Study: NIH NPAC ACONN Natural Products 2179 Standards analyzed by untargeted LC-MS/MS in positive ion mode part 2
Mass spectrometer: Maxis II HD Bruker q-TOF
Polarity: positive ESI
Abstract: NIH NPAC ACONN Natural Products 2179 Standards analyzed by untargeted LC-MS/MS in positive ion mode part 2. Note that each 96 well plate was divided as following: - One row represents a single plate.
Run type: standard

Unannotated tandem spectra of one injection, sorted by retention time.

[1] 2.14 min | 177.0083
76.9955:37 77.0073:36 77.9886:57 86.0027:253 86.9930:192 87.9982:71 95.0089:999 96.0086:277 97.0033:121 104.0145:351 105.0142:168 107.9985:38 108.9957:51 116.0055:261 117.0041:157 117.9999:101 125.0123:122 147.0068:125

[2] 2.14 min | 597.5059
95.0106:134 150.9597:52 154.9894:178 172.9954:171 175.9879:65 188.9646:52 248.9163:47 413.9232:49 451.4950:108 498.5013:114 507.5043:136 519.4912:443 519.9897:62 528.4938:999 529.0013:162 530.0130:74 537.4984:193 565.9684:83

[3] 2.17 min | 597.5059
136.9749:180 137.9217:74 168.9824:73 172.9969:84 247.9355:71 339.9842:90 442.4853:80 498.4942:110 499.0027:71 507.5108:110 519.4880:193 519.9976:111 528.4968:999 528.9958:174 529.5001:132 538.4968:71 545.9569:153 565.9662:181

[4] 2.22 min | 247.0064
90.9048:216 108.9126:146 125.0020:248 127.9887:81 140.9951:208 143.0129:493 143.9844:519 144.9872:50 153.8971:264 159.0077:999 168.9177:466 168.9920:246 171.9051:575 171.9806:56 186.9288:642 187.0018:819 189.9136:230 204.9394:92

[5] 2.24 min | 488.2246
122.0963:34 144.0818:34 156.0827:94 170.0986:21 180.1019:88 194.0961:44 207.1073:21 222.1268:113 246.1284:35 277.1714:24 305.1664:35 306.1481:31 307.1475:24 308.1560:22 337.1912:999 338.1953:155 353.1861:54 354.1928:23

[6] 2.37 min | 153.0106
78.9951:269 87.9066:58 88.9701:55 88.9937:41 90.9445:54 97.0074:999 101.0116:137 104.9561:46 104.9965:98 106.9720:61 108.9907:46 110.0175:106 118.0181:84 139.0019:77 140.9760:133 141.0193:177 142.9979:47 150.9680:73

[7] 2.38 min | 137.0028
77.9879:260 86.0022:254 86.9923:667 89.9194:34 95.0092:999 95.9990:967 97.0016:73 102.9521:46 104.0136:372 105.9408:40 106.9981:62 108.0058:49 109.9902:66 116.0072:303 118.0192:39 118.9476:56 125.0089:140 129.0076:34

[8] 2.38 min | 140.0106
70.9756:150 78.9953:422 79.0227:136 79.9821:126 89.9900:117 90.9861:325 97.0063:591 97.9936:144 99.0033:999 101.0047:176 101.9826:100 110.9896:119 111.9591:104 117.0128:287 122.9811:186 124.9655:394 126.9839:154 127.9495:105

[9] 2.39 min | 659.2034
147.0445:223 149.0605:60 175.0400:461 176.0470:51 177.0576:152 207.0665:999 208.0699:126 219.0668:70 263.0678:38 281.0838:43 323.0920:46 337.1101:50 341.1027:41 351.1013:40 365.1124:40 369.1167:76 383.1146:96 545.1650:87

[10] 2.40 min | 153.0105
78.9967:275 79.0197:80 92.0056:156 97.0079:999 101.0143:93 108.9916:202 110.0194:286 115.0201:113 118.0168:201 122.9711:112 123.0052:115 127.0045:112 132.0130:144 139.0006:144 140.9810:389 141.0152:212 141.9867:127 143.0136:91

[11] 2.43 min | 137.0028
71.0044:38 72.9901:39 76.9982:56 77.9867:258 85.9676:29 86.0031:264 86.1173:37 86.9925:783 87.9993:76 93.0454:28 95.0091:999 95.9988:793 97.0016:96 104.0143:694 107.9911:77 109.9834:42 116.0053:74 125.0104:56

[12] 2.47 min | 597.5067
136.9736:135 137.0591:70 154.9856:124 170.9546:68 173.0004:87 207.0670:150 212.9156:57 250.9162:55 386.4778:71 395.4857:80 433.9467:67 451.4803:86 507.5043:116 519.4927:309 528.5009:999 529.0007:254 537.4980:171 545.4918:91

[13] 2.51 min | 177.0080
86.0023:308 86.9924:172 87.9978:86 95.0093:999 96.0038:366 97.0052:85 104.0151:584 105.0118:113 107.9988:59 108.9947:90 116.0065:313 117.0038:187 118.0002:122 125.0104:159 126.0107:105 137.9995:54 146.0093:83 147.0076:73

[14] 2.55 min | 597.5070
136.9726:153 154.9865:154 156.9812:72 164.0711:69 172.9934:119 319.9343:90 321.9272:72 424.4775:74 451.4890:132 498.4994:172 507.4928:149 519.4929:261 528.4974:999 528.7568:66 528.9938:271 530.4930:79 545.9606:122 565.9794:86

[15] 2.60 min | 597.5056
136.9749:117 154.9854:87 161.0597:140 172.9954:144 353.1562:70 433.9442:81 451.4771:124 498.4979:185 500.5134:80 519.4954:258 519.9944:141 528.4974:999 529.0030:332 537.5035:240 538.0068:111 540.5237:69 545.9254:106 565.9639:88

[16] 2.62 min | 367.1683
79.0522:392 130.0684:355 132.0459:537 146.0531:348 148.0778:312 158.0631:437 170.0632:367 180.0901:352 217.0920:401 218.0941:401 222.0966:352 232.1120:500 234.0898:460 236.1086:492 246.0940:534 260.1068:605 264.1060:336 367.1703:999

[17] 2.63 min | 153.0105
76.9657:141 78.9960:619 79.0189:156 88.9902:103 97.0071:999 101.0123:227 104.9571:186 106.9755:123 108.9904:138 109.0120:200 110.0178:193 118.0167:119 122.9716:117 123.0086:154 139.0013:167 140.9798:263 141.0143:163 142.9953:102

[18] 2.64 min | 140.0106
78.9961:98 80.9729:65 88.0189:98 88.9943:73 89.9898:88 97.0070:999 99.0018:387 101.9978:76 106.9602:62 109.0008:81 110.0036:81 111.9937:85 113.0220:116 117.0170:153 119.0147:133 122.9691:101 124.9652:270 125.9524:68

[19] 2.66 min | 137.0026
69.9796:34 76.9984:71 77.9871:365 79.0214:52 86.0019:267 86.9921:468 89.0748:37 95.0088:999 95.9983:747 97.0017:114 104.0147:517 105.0063:68 107.0000:39 108.0085:53 116.0062:98 118.9841:31 125.0104:68 126.0062:31

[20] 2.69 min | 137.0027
76.9957:48 77.9865:245 78.0107:26 85.9834:50 86.0031:197 86.1000:34 86.9506:31 86.9919:602 87.9970:55 90.9458:25 95.0090:999 95.9981:687 99.0141:32 100.0077:40 104.0150:582 105.0177:30 116.0051:120 125.0146:64

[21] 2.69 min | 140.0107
78.9954:198 80.9939:114 85.0889:157 86.0033:94 88.9920:140 96.9799:155 97.0064:999 98.0678:97 98.9706:121 99.0026:901 101.9875:158 106.0117:127 110.0076:145 116.9580:106 117.0140:92 119.0202:136 125.0020:292 126.9973:103

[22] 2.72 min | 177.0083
76.9959:44 77.9886:62 86.0026:309 86.9928:172 87.9954:70 91.0556:33 95.0090:999 96.0056:287 104.0145:498 105.0128:106 108.9930:78 116.0060:280 117.0048:139 118.0014:96 125.0127:104 126.0113:67 146.0082:62 147.0033:122

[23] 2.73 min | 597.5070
136.9769:211 154.9865:226 170.9595:128 172.9986:100 256.9749:135 395.4863:153 442.4763:99 451.5053:109 498.4909:110 507.4982:201 508.0043:107 519.4880:385 528.3946:139 528.4562:144 528.4981:999 528.9903:341 545.9584:159 565.9722:115

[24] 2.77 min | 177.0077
76.9968:38 77.9857:41 86.0020:284 86.9945:105 87.9945:42 91.0545:39 95.0092:999 96.0063:274 97.0038:74 104.0144:372 105.0117:129 108.9956:98 116.0072:174 117.0033:82 125.0106:68 126.0101:121 146.0061:61 147.0081:77

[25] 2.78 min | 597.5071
136.9756:121 154.9834:106 172.9962:112 321.9301:106 337.1494:130 395.4841:147 433.9466:90 451.4888:147 472.4972:82 498.4916:96 519.4940:363 520.0020:83 528.4962:999 528.9929:166 529.4928:178 537.5022:212 545.9575:92 565.9582:77

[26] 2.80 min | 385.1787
130.0663:412 194.0951:181 204.0810:301 217.0909:692 218.0974:999 219.1048:638 231.1123:190 232.1119:555 234.0914:210 246.0920:829 250.1210:217 260.1083:391 264.0978:187 278.1188:448 288.1008:201 292.1341:218 320.1277:728 385.1775:546

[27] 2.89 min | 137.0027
77.9364:28 77.9869:252 79.0157:47 86.0030:191 86.8783:41 86.9919:473 87.9271:71 87.9995:42 91.0183:31 95.0100:716 95.9987:999 104.0153:694 107.0050:32 108.0111:60 108.0726:42 116.0073:75 116.9989:35 125.0130:91

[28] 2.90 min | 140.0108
75.9732:139 78.9923:470 79.0205:298 80.9939:434 90.9876:100 97.0060:666 98.9708:130 99.0017:999 106.9464:172 119.0087:433 122.0236:147 122.9450:115 122.9690:200 122.9855:175 124.9630:281 125.0034:138

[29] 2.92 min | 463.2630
98.0590:140 119.0497:31 121.0642:26 133.0649:109 135.0450:24 161.0601:999 161.1001:99 161.1574:91 162.0604:134 174.0941:42 185.0679:35 213.0297:24 223.1292:26 232.1338:904 233.1365:63 240.0277:48 267.0704:35 326.0615:24

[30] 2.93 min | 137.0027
72.9297:39 74.0121:38 77.9855:239 86.0029:287 86.9923:757 87.9902:32 91.0200:35 95.0100:999 95.0792:33 95.9979:756 97.0050:63 102.9522:41 104.0148:430 107.0004:47 107.9890:40 109.9795:44 116.0049:95 125.0102:105

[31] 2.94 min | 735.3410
130.0663:70 136.0747:36 214.0872:38 220.1131:55 234.1276:99 236.0718:54 246.0905:35 248.1080:136 262.1230:201 290.1189:99 294.1500:75 320.1301:47 322.1440:169 351.1686:36 367.1661:157 368.1707:39 369.1814:999 370.1841:116

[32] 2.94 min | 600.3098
130.0651:85 219.1044:64 220.1132:105 233.0868:48 234.0948:47 234.1274:146 236.0707:62 247.0993:48 248.1062:134 262.1241:181 263.1287:52 290.1158:54 294.1488:77 312.1213:261 322.1451:243 351.1663:44 369.1810:999 370.1827:248

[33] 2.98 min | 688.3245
214.0860:56 220.1156:150 224.1055:91 225.1120:93 230.1085:73 232.1361:60 234.1316:250 236.0684:59 248.1060:168 254.1180:174 255.1199:143 260.1318:54 262.1242:155 290.1164:224 294.1497:145 322.1469:223 369.1815:999 370.1880:226

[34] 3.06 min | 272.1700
81.0322:579 102.0483:126 103.0544:297 105.0384:314 119.0491:455 125.0203:182 135.0186:131 138.9976:152 148.0517:324 151.1139:599 151.9335:116 160.0587:171 163.0757:266 169.9842:122 191.0692:607 194.9889:259 208.1697:999 213.0038:195

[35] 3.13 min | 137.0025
77.9880:281 78.9935:59 86.0027:547 86.9920:999 87.9136:47 87.9270:113 95.0081:998 96.0000:828 97.0032:88 102.9497:68 104.0132:752 105.0038:43 107.0002:41 108.0149:64 116.0056:459 117.0034:47 118.9930:73 125.0123:201

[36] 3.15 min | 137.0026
76.9971:120 77.9874:175 86.0020:503 86.9922:404 87.9281:34 87.9913:157 94.9333:25 95.0091:999 95.9983:625 102.9514:41 104.0154:630 105.0073:56 107.0002:26 107.9942:27 108.0105:40 108.9765:41 116.0050:197 125.0119:33

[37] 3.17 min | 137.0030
73.9757:32 76.9945:38 77.9869:374 86.0022:247 86.9921:718 87.9297:80 87.9941:106 89.9981:35 95.0088:999 95.9985:563 97.0027:96 102.9497:32 104.0156:596 104.0888:35 106.9975:39 116.0051:139 120.9645:92 125.0120:38

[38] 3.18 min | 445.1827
130.0649:114 144.0820:51 168.0822:53 169.0714:45 180.0840:57 194.0947:42 206.0986:45 208.1124:43 220.1152:59 234.1281:79 244.1120:39 248.1093:59 262.1256:61 291.1403:47 294.1520:52 322.1450:100 367.1656:999 368.1691:154

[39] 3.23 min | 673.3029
205.0787:37 206.0863:37 219.0863:32 231.0901:33 233.0984:27 244.1052:37 245.1081:40 247.1239:31 259.1232:470 260.1269:68 261.1393:92 264.0928:30 265.0976:35 287.1178:57 319.1431:66 320.1469:45 337.1553:999 338.1586:180

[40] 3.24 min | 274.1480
81.0694:195 82.0650:298 91.0554:329 92.0602:242 105.9136:191 116.9091:219 119.0487:253 133.0278:273 134.9210:183 148.0527:363 151.9612:244 163.0754:341 167.0919:185 172.9881:247 185.9680:428 191.0721:999 200.0554:242 205.0692:184

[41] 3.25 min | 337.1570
101.9490:197 155.9863:231 179.0613:231 205.0774:374 215.9883:186 218.0857:335 219.0923:411 231.0927:269 232.1043:353 233.1133:204 243.0940:527 244.1040:346 245.1069:277 247.1237:212 259.1233:999 260.1335:189 261.1429:373 337.1575:503

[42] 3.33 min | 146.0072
73.9887:183 76.9968:421 86.0037:453 86.9916:419 88.9701:256 90.9448:194 95.0085:999 95.9987:498 97.0026:186 104.0157:149 109.9882:234 116.0038:229 116.9109:333 116.9965:249 118.9063:133 134.9216:235 135.9207:261 136.9149:235

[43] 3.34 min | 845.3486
136.9739:31 161.0637:42 181.0525:35 187.0692:43 234.0186:29 244.0832:29 259.0944:41 294.0766:63 309.7935:38 317.1408:142 345.1314:233 391.0415:26 391.1625:999 392.1676:149 393.1696:68 434.1685:311 435.1699:66 453.1432:44

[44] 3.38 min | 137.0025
76.9977:78 77.9873:197 86.0030:442 86.9916:811 87.9263:41 91.9153:47 95.0101:884 95.0912:37 95.9994:741 97.0053:121 97.8726:48 98.9839:39 104.0145:999 116.0064:250 118.9490:111 120.9602:32 125.0102:78 126.0114:64

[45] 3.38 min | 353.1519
93.0636:198 106.0644:204 130.0638:999 154.0651:225 181.0874:287 191.0741:204 206.0975:295 208.0821:270 216.0796:283 233.1081:336 246.0887:204 247.1273:504 248.0988:212 261.0997:556 262.1176:305 276.1066:247 285.1033:326 293.1304:199

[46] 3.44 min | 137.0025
75.0041:53 76.9996:56 77.9849:87 78.0125:65 80.0070:42 85.9726:65 86.0037:282 86.9921:581 87.0882:68 87.9894:85 95.0101:597 95.9987:999 96.9957:164 104.0130:287 105.0175:65 107.9903:44 116.0066:198 125.0102:136

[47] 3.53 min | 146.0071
69.9334:175 72.9356:292 77.9758:164 86.0034:87 86.9916:147 87.9910:130 88.9143:121 95.0090:999 95.9990:238 100.9279:118 100.9845:146 104.0135:205 108.9586:82 116.9080:182 116.9793:96 125.0136:126 134.9209:379 136.9197:380

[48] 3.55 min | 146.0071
71.9239:249 72.9370:389 86.0027:690 86.0479:335 86.9914:788 87.9960:182 90.9472:164 94.9887:201 95.0089:324 95.9899:187 97.0049:250 100.9386:238 101.9446:197 104.0117:999 116.9144:408 121.9108:175 125.0152:208 136.9224:200

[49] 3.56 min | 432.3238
83.0856:144 105.0692:171 107.0862:470 109.1021:163 119.0866:999 121.0661:147 121.1024:195 122.1069:217 133.1044:257 135.0819:306 135.1165:174 191.1052:155 192.1133:313 209.1185:159 396.2997:273 413.3019:168 414.3103:444 432.3211:931

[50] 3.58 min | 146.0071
72.9358:131 77.9838:91 86.0015:260 86.9730:97 86.9936:215 87.9951:120 89.9773:85 90.9488:291 95.0099:999 95.9998:591 104.0138:301 108.9263:143 109.9918:89 121.0901:81 124.9806:154 125.9854:116 134.9208:109 135.9279:87

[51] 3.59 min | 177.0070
77.9895:59 86.0023:248 86.9955:91 91.0572:44 95.0086:999 96.0067:271 97.0022:91 104.0149:518 105.0133:171 109.9888:47 116.0067:140 117.0033:150 118.0012:101 125.0113:159 126.0090:146 138.0006:40 146.0112:97 147.0075:77

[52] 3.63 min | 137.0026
74.0159:69 77.9873:175 78.9949:47 86.0044:250 86.0769:52 86.9922:527 87.9276:47 88.1004:42 90.9489:51 94.9854:56 95.0103:999 96.0003:554 96.0482:44 97.0068:78 104.0147:482 107.9889:40 116.0057:37 125.0120:76

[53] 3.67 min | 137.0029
70.9551:51 77.9527:43 77.9885:167 86.0016:148 86.9915:598 87.0396:38 87.9276:75 87.9985:70 89.9989:47 91.0428:43 95.0097:999 95.9993:466 97.0062:60 102.9561:39 104.0139:490 116.0072:118 125.0063:46 134.9482:46

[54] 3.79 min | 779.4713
105.0356:219 211.1130:222 253.1605:100 267.1751:154 277.1609:125 295.1694:384 296.1719:91 313.1797:407 355.1918:118 401.2296:999 402.2330:190 437.1982:116 497.2160:193 655.2753:133 737.2820:547 738.2896:470 755.2915:621 756.2972:409

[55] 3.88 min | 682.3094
123.0809:428 133.0619:255 175.0752:947 185.0625:405 203.0728:853 203.1075:261 204.0721:324 225.1263:334 281.1559:964 299.1624:999 300.1653:318 309.1455:516 327.1569:858 341.1760:272 345.1691:258 355.1964:284 369.1652:345 443.2046:762

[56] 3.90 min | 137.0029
72.9340:47 72.9908:42 77.9860:150 78.9875:62 86.0036:379 86.9189:64 86.9935:827 87.9252:45 95.0090:867 95.9985:999 104.0138:375 105.0097:161 105.1068:32 116.0063:83

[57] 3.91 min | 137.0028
71.9290:28 76.9964:121 77.9855:135 78.9760:27 86.0012:327 86.9926:689 87.9281:82 87.9976:160 95.0084:850 95.9981:999 99.0038:38 104.0135:459 104.1365:85 105.0070:52 108.0106:30 116.0085:37 118.9510:18 125.0112:36

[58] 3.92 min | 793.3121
79.0210:290 105.0338:410 145.1028:175 151.0760:181 159.0794:179 187.1123:207 211.1121:162 223.1116:138 249.1662:162 267.1729:813 268.1794:159 277.1593:334 295.1696:999 296.1713:254 313.1808:601 355.1910:498 655.2784:886 656.2873:340

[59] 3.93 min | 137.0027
77.9866:517 84.9525:28 85.9545:44 85.9910:83 86.0025:152 86.9936:881 87.9930:50 88.9564:39 92.9596:45 95.0095:833 95.9979:999 96.0997:85 100.9902:83 102.9495:79 102.9705:32 104.0152:503 108.0057:49 111.9527:26

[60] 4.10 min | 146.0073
76.9989:474 77.9823:807 86.9935:985 95.0098:999 104.0128:925 105.0172:556 136.9149:285

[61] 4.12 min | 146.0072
72.9287:80 86.9920:309 87.9982:263 88.0840:65 90.9048:59 95.0095:999 104.0145:179 105.8970:140 107.0019:97 116.9088:172 120.9632:112 124.9981:415 134.9202:156

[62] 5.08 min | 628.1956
73.0463:365 167.0555:357 223.0640:447 225.0420:960 226.0443:186 281.0482:147 283.0299:224 285.0100:757 299.0611:836 300.0640:317 301.0573:132 355.0698:999 356.0701:194 357.0665:271 359.0293:267 371.1005:171 429.0831:326 445.1228:220

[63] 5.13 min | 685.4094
341.2083:36 401.2315:999 402.2327:196 403.2383:26 685.4135:470

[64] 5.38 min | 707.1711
92.0595:10 146.1148:11 165.1008:14 188.0441:10 193.0493:14 225.0416:22 227.1717:12 299.0592:10 355.0648:15 356.0661:12 365.1619:10 371.1555:20 373.0975:11 375.0965:13 379.2272:11 437.2760:13 461.6940:10 707.1727:999

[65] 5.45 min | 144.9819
80.9391:58 98.9526:146 121.9406:31 121.9668:999 123.9637:47 128.0572:63 131.9625:126

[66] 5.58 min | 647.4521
105.0687:6 130.1591:10 162.9066:6 229.0448:7 257.1498:7 293.0613:7 311.0777:7 319.2385:6 423.2019:44 424.1942:9 480.9663:7 501.1902:6 529.3157:6 535.3258:103 536.3307:28 588.5939:8 645.5603:7 647.4528:999

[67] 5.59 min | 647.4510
100.9558:8 115.0529:8 127.0150:9 191.9052:10 221.1831:14 226.8922:9 300.0923:11 311.0709:17 359.0798:9 405.2006:17 423.1986:63 517.0560:9 517.3206:12 535.3223:132 536.3276:29 537.3426:10 587.5562:15 647.4527:999

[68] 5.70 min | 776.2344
73.0457:132 91.0577:218 149.0463:135 167.0547:266 223.0636:291 225.0429:642 281.0511:107 285.0103:462 286.0105:106 299.0611:999 300.0637:167 303.0213:104 355.0709:788 356.0727:238 359.0274:406 371.1011:545 429.0889:273 445.1223:172

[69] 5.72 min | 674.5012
86.0549:33 117.0707:54 128.0657:30 133.1016:32 163.0034:27 169.0957:41 184.8883:30 208.0914:33 280.3019:48 282.3168:161 298.3093:70 322.3087:135 323.3084:29 449.3642:28 528.4351:85 529.4413:28 588.5422:34 674.5021:999

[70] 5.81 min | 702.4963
131.0892:28 145.1040:55 147.0811:42 154.0782:43 197.0948:41 223.0528:35 280.3041:57 282.3164:844 283.3192:164 296.3283:27 298.3119:919 299.3134:144 322.3126:162 324.3271:27 355.0645:40 371.1672:32 642.4838:36 702.4984:999

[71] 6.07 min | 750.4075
147.1196:22 269.0952:14 331.1430:26 333.0721:29 351.0800:16 387.2102:17 449.1295:13 471.1486:15 487.1874:31 637.2897:24 653.3199:22 693.3549:117 694.3571:57 695.3467:43 709.3839:999 710.3872:331 711.3821:288 712.3860:25

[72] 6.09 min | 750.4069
147.1183:20 269.0942:39 331.1489:44 333.0662:36 387.2090:31 471.1559:25 487.1912:26 489.1796:24 637.2915:19 653.3248:20 654.3189:20 693.3511:152 694.3547:69 695.3475:45 709.3837:999 710.3852:353 711.3837:324 712.3851:43

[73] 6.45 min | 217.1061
106.9197:38 118.0646:66 128.0617:133 128.9193:71 152.9875:69 153.9345:73 166.9395:63 200.0914:122 217.1062:999

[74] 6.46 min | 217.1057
80.9452:52 90.9773:99 109.0830:51 112.9188:100 116.9690:99 133.9341:82 153.9725:84 158.9673:47 174.9864:103 181.9767:71 217.1062:999
